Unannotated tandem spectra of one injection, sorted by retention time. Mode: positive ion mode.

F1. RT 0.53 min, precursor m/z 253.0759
high: 161.0294. mid: 133.0345, 207.0712, 216.9505, 234.9608.

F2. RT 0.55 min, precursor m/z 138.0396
high: 56.9651, 84.9596, 133.0345. mid: 97.9912, 102.9701, 115.0239.

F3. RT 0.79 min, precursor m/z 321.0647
high: 228.9804, 229.0182. mid: 164.9850, 199.0081, 211.0080, 246.9823. low: 149.0122, 228.0219.

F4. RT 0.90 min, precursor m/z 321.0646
high: 228.9769, 229.0183. mid: 199.0080, 211.0072, 221.0101, 222.0130, 223.0125, 246.9792. low: 149.0123, 241.0220.

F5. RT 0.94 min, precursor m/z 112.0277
high: 84.0149, 93.0202. mid: 56.9651, 57.0338, 75.0097, 90.0149.

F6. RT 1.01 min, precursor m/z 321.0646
high: 228.9764, 229.0182, 246.9785. mid: 149.0121, 184.0277, 191.0227, 199.0077, 202.0379, 211.0081.

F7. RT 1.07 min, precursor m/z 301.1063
high: 221.0107. mid: 157.0610, 202.9999, 209.0599.

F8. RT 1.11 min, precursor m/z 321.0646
high: 229.0181, 246.9787. mid: 149.0122, 184.0278, 191.0224, 199.0076, 202.0378, 211.0078, 228.9763. low: 164.9847.

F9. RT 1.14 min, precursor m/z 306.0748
high: 188.0495, 212.9997, 232.0393, 270.0547. mid: 176.0469, 177.0425, 186.0342, 204.0446, 214.0015, 260.0954.

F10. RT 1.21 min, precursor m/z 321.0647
high: 229.0182, 246.9785. mid: 164.9841, 199.0079, 211.0074, 228.9763. low: 154.9819.

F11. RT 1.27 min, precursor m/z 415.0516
high: 177.9921, 304.9949. mid: 163.9765, 164.9845, 189.9923, 208.0024, 238.0130, 247.9610, 303.9865, 323.0051.

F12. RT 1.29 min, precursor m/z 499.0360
high: 304.9949. mid: 164.9844, 247.9614, 323.0048, 388.9787. low: 303.9873, 321.9981, 370.9690.

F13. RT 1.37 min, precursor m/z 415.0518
high: 177.9922, 304.9950. mid: 163.9765, 164.9846, 189.9922, 208.0024, 238.0130, 247.9619, 303.9865, 323.0054.

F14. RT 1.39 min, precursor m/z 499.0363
high: 304.9950. mid: 164.9846, 203.9714, 247.9617, 303.9889, 321.9976, 323.0056, 370.9675, 388.9798. low: 265.9722.

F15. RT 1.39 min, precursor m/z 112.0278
high: 84.0149, 93.0202. mid: 56.9651, 57.0338, 75.0097, 90.0149. low: 99.0201.

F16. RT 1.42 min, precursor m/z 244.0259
high: 221.0105. mid: 164.9844, 198.1093, 198.1257, 203.0000.

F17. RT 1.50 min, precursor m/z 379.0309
high: 221.0105. mid: 203.0000, 361.0204. low: 221.0861.

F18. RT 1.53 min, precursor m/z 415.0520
high: 177.9920, 304.9950. mid: 163.9769, 164.9844, 189.9925, 208.0023, 238.0131, 303.9863, 323.0058. low: 247.9613.

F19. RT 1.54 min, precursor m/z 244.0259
high: 221.0105. mid: 164.9845, 198.1112, 202.9998.

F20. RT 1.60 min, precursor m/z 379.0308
high: 221.0105. mid: 190.9999, 202.9998, 221.0859, 361.0198.

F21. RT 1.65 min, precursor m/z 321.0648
high: 229.0184. mid: 199.0076, 211.0076, 228.9663, 246.9785. low: 164.9847, 228.0232.

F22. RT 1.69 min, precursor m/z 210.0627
high: 135.0230, 153.0336, 173.0387. mid: 123.0231, 133.0075, 136.0266, 161.0387, 174.0422, 191.0492, 210.0618.

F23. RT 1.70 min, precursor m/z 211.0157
high: 146.9738, 169.9898. mid: 111.9844, 113.0709, 113.9637, 135.0231, 136.0267, 164.9844, 174.0424, 188.0002.

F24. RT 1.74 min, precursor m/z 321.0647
high: 229.0184. mid: 199.0078, 211.0077, 228.9682, 246.9785. low: 164.9843.

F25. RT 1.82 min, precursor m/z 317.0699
high: 243.0340, 317.0709. mid: 157.1335, 170.0805, 187.0079, 219.0536, 225.0238, 237.0644, 242.0376, 269.0496.

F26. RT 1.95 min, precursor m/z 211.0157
high: 146.9737, 164.0704, 169.9897. mid: 111.9842, 113.9638, 135.0230, 136.0265, 164.9843, 174.0420, 188.0000.

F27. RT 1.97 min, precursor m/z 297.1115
high: 223.0753. mid: 222.9356, 234.1234, 297.1110.

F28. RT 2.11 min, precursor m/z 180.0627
high: 56.9651, 97.9913, 133.0345, 134.0355, 139.9237, 156.0505, 157.0524, 180.0634. mid: 107.9599, 138.0399.

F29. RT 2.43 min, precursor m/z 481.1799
high: 317.1127, 373.1390. mid: 265.1189, 289.1186, 315.1334, 319.1281, 397.1395, 427.1490, 445.1590, 463.1727.

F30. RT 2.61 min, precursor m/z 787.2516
high: 445.2208, 577.2609, 639.2183, 657.2272. mid: 507.1752.

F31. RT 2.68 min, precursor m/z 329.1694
high: 110.0964, 154.0860, 182.0811, 283.1640, 285.1802, 329.1653. mid: 84.0807, 86.0964, 157.0606, 239.1755.

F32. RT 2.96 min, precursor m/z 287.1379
high: 86.0963, 140.0705, 146.0598, 147.0677, 148.0754, 241.0851, 242.1173, 243.1491, 269.1277, 270.1121.

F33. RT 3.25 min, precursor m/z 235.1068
high: 217.0971, 235.1096. mid: 86.0964, 133.1012, 149.0122, 179.1068, 191.1179. low: 119.0855, 147.0636, 191.0816.

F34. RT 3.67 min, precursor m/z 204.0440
high: 145.0075, 163.0179, 181.0286. mid: 121.9579, 151.0181. low: 133.0074.

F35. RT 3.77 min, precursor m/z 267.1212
high: 189.0546, 189.0908, 203.1064, 207.1012, 231.1013, 249.1117, 267.1201. mid: 55.0182, 147.0442, 191.1063.

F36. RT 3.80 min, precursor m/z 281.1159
high: 107.0491, 133.0647, 161.0596, 187.0752, 263.1059, 281.1152. mid: 145.0647, 217.0496, 239.1065, 263.1642.

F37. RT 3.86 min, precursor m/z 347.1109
high: 123.0440, 135.0439, 148.0518, 149.0596, 193.0494, 257.0806, 269.0809, 299.0911, 347.1094. mid: 147.0441.

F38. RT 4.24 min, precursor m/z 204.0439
high: 145.0075, 163.0178, 181.0285. mid: 121.9578, 151.0181. low: 133.0075.

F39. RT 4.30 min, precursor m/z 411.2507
high: 215.1430, 351.1940, 351.2320, 365.2462, 375.2323, 393.2416, 411.2480. mid: 173.0960, 291.1738, 309.1837.

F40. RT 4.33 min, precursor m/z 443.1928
high: 259.0850, 277.0955. mid: 241.0741, 282.1006, 300.1115, 443.1936.

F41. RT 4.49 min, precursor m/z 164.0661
high: 100.0242, 115.0865, 118.0347. mid: 82.0137, 105.0334, 121.9577, 123.0399, 123.9546, 131.0015, 149.0120.

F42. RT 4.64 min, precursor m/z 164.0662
high: 100.0242, 118.0348. mid: 82.0137, 105.0334, 115.0865, 121.9578, 123.0400, 123.9547, 131.0014, 149.0120.

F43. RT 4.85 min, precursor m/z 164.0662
high: 100.0242, 118.0348. mid: 82.0137, 105.0334, 115.0866, 121.9578, 123.0402, 123.9547, 141.0507, 149.0120.

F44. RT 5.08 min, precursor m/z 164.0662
high: 100.0242, 118.0348. mid: 82.0137, 105.0334, 115.0865, 121.9578, 123.0401, 123.9547, 141.0507, 149.0120.

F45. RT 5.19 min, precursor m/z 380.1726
high: 339.1473, 357.1578. mid: 380.1711.

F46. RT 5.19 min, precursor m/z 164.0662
high: 100.0242, 118.0348. mid: 82.0137, 105.0334, 115.0865, 121.9577, 123.0401, 131.0013, 141.0508, 149.0120.

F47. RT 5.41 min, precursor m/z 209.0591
high: 84.9596, 125.9862, 135.0231, 173.0388, 209.0598. mid: 102.9702, 123.0232, 143.9967, 153.0337, 161.0388.

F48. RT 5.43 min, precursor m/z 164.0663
high: 100.0242, 115.0865, 118.0348. mid: 82.0137, 105.0334, 121.9578, 123.0401, 131.0015, 141.0508, 149.0121.

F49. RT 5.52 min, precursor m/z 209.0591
high: 84.9596, 135.0231, 173.0389, 209.0598. mid: 102.9702, 123.0232, 125.9862, 143.9967, 153.0337, 161.0390.

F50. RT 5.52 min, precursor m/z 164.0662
high: 100.0242, 118.0348. mid: 82.0137, 105.0334, 115.0865, 121.9578, 123.0401, 132.0494, 141.0506, 149.0121.

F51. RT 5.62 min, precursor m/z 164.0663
high: 100.0242, 118.0348. mid: 82.0137, 105.0335, 115.0865, 121.9578, 123.0401, 131.0013, 141.0507, 149.0120.

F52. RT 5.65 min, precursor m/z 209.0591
high: 84.9596, 135.0231, 209.0597. mid: 102.9701, 117.9594, 123.0231, 125.9862, 143.9966, 153.0337, 173.0388.

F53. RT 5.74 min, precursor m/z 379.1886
high: 315.1472, 333.1579. mid: 297.1369, 338.1635, 356.1737.

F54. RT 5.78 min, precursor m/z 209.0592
high: 84.9597, 125.9862, 135.0232, 209.0599. mid: 102.9703, 117.9595, 123.0232, 143.9968, 153.0338, 173.0389.

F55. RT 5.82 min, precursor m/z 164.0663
high: 100.0242, 118.0348. mid: 82.0137, 105.0336, 115.0865, 121.9578, 123.0401, 141.0507, 149.0121. low: 131.0015.

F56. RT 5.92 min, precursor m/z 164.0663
high: 100.0243, 118.0348. mid: 82.0137, 105.0334, 115.0866, 121.9578, 123.0401, 131.0016, 141.0508, 149.0121.

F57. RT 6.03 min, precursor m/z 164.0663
high: 100.0242, 118.0348. mid: 82.0137, 105.0334, 115.0866, 123.0401, 141.0507, 149.0121. low: 121.9580, 123.9547.

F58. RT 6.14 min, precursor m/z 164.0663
high: 100.0242, 118.0348. mid: 82.0137, 105.0335, 115.0865, 121.9577, 123.0402, 141.0507, 149.0121. low: 131.0015.

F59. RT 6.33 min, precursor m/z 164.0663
high: 100.0242, 118.0348. mid: 82.0137, 105.0334, 115.0865, 121.9576, 123.0401, 141.0507, 149.0121. low: 131.0014.

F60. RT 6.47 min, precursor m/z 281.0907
high: 199.0388, 217.0493. mid: 84.9596, 235.0598, 240.0652.

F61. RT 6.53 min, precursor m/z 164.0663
high: 100.0242, 115.0865, 118.0348. mid: 82.0137, 105.0333, 123.0401, 131.0015, 132.0491, 141.0508, 149.0120.

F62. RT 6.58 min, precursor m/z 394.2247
high: 227.0954, 243.0897, 245.1059, 353.1991, 371.2100. mid: 203.0595, 257.1059, 261.1006, 275.1161, 335.1899.

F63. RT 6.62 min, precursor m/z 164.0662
high: 100.0242, 115.0865, 118.0348. mid: 82.0137, 105.0334, 123.0401, 131.0016, 132.0492, 141.0507, 149.0121.

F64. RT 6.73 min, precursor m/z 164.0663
high: 100.0242, 115.0866, 118.0348. mid: 82.0137, 105.0333, 123.0400, 131.0017, 141.0507, 149.0121. low: 132.0493.

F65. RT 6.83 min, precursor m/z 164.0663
high: 100.0242, 118.0348. mid: 82.0137, 105.0334, 115.0865, 123.0401, 131.0016, 141.0507, 149.0121.

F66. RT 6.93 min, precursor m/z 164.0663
high: 100.0242, 118.0348. mid: 82.0137, 105.0334, 115.0865, 123.0401, 141.0507, 149.0120. low: 131.0014.

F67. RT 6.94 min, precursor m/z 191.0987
high: 105.9629, 149.9528. mid: 128.0191, 149.0236, 167.9632.

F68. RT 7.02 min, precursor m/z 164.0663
high: 100.0242, 118.0348. mid: 82.0137, 105.0334, 115.0865, 123.0401, 141.0507, 149.0121.

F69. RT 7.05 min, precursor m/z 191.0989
high: 105.9629, 149.9528. mid: 128.0191, 149.0237, 167.9634.

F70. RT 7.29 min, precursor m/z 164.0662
high: 100.0242, 118.0348. mid: 82.0137, 105.0335, 115.0865, 123.0401, 141.0508, 149.0118.

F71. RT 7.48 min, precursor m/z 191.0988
high: 105.9629, 149.9532. mid: 126.9719, 128.0195, 135.1162, 140.9511, 141.9593, 149.0231, 167.9632.

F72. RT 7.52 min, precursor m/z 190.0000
high: 149.0234. mid: 105.9626, 116.9722, 166.9853. low: 149.0816, 158.9825.

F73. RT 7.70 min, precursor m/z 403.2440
high: 283.2637, 318.1797, 403.2438. mid: 80.9480, 147.0419, 171.1381, 199.0036, 204.1122, 284.2652, 375.2480.

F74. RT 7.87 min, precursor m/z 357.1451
high: 113.0710, 245.0790, 292.9135, 310.8996, 315.1564, 357.1474. mid: 133.0097, 161.9687, 254.1666, 304.9519.

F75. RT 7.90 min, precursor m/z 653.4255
high: 215.0575, 271.0833, 289.0942, 355.1494, 373.1888. mid: 185.0105, 189.0057, 299.1154, 372.1904, 396.2041.

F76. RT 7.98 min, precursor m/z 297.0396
high: 113.0709, 171.0214, 187.0163, 215.0110, 228.0195, 233.0216. mid: 189.0320, 201.0717, 256.0375, 274.0245.

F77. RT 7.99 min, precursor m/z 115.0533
high: 58.0654, 87.0916. mid: 56.0498.

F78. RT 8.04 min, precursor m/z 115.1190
high: 58.0654, 87.0916. mid: 56.0497.

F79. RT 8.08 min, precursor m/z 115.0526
high: 58.0654, 87.0916. mid: 56.0498.

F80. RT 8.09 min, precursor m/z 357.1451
high: 80.9478, 113.0711. mid: 65.9345, 119.1459, 151.9258, 153.0094, 197.0217, 247.9980, 314.9391, 357.1476.

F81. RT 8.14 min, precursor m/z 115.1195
high: 58.0654, 87.0916. mid: 56.0498.

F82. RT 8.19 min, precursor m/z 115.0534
high: 58.0654, 87.0916. mid: 56.0497.

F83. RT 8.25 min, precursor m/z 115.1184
high: 58.0654, 87.0916. mid: 56.0498.

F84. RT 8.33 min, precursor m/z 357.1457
high: 80.9477, 90.9764, 113.0706, 357.1448. mid: 56.9745, 70.0222, 120.9410, 155.9410, 167.9043, 315.8361.

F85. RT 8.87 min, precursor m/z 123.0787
high: 82.0525. mid: 81.0447, 123.0788.

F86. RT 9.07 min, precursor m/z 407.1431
high: 135.0029, 142.9388, 212.1184, 339.1572. mid: 200.0717, 294.7082, 330.9223. low: 52.9031.

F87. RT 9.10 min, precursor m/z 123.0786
high: 82.0525. mid: 81.0447, 123.0787.

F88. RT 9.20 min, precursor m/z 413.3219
high: 413.3235. mid: 371.1628, 372.1652. low: 90.9765, 97.0051, 210.9800.

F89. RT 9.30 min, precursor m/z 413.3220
high: 413.3235. mid: 371.1621, 372.1632. low: 72.1528, 86.6324, 150.5815, 169.5732, 172.4989, 215.3762.

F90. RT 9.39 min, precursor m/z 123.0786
high: 82.0525. mid: 81.0447.

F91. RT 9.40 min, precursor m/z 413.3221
high: 413.3244. mid: 371.1632, 372.1653. low: 66.8902, 74.9637, 78.8774, 226.1353, 368.3694.

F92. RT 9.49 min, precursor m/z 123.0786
high: 82.0525. mid: 81.0446, 123.0800.

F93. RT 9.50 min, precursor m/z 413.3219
high: 413.3242. mid: 371.1637, 372.1658. low: 50.0403, 74.0745, 81.8708, 87.9912, 107.9667, 332.2940.

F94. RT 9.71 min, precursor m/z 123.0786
high: 82.0525. mid: 81.0447, 123.0787.

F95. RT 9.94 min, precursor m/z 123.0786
high: 82.0525. mid: 123.0800.

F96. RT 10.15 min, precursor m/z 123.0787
high: 82.0525. mid: 81.0447.

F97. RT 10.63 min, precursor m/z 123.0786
high: 82.0525. mid: 81.0447. low: 123.0788.

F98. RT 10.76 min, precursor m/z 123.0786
high: 82.0525. mid: 81.0447, 123.0787.

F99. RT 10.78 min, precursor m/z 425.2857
high: 425.2871. mid: 343.1317, 357.1464. low: 78.9681, 158.9647.

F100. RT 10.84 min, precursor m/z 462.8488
high: 90.9766, 158.9643. mid: 55.9752, 89.0474, 96.0639, 110.9420, 122.9247, 377.0351, 419.8907. low: 53.0719.

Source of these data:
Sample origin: Gorilla gorilla
Mass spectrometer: Q Exactive
Preparation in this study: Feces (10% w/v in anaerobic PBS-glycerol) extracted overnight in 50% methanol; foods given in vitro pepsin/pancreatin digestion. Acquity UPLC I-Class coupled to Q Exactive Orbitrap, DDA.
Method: LC-MS/MS, Q Exactive, DDA
Material: feces
Extract: 50% methanol
Study: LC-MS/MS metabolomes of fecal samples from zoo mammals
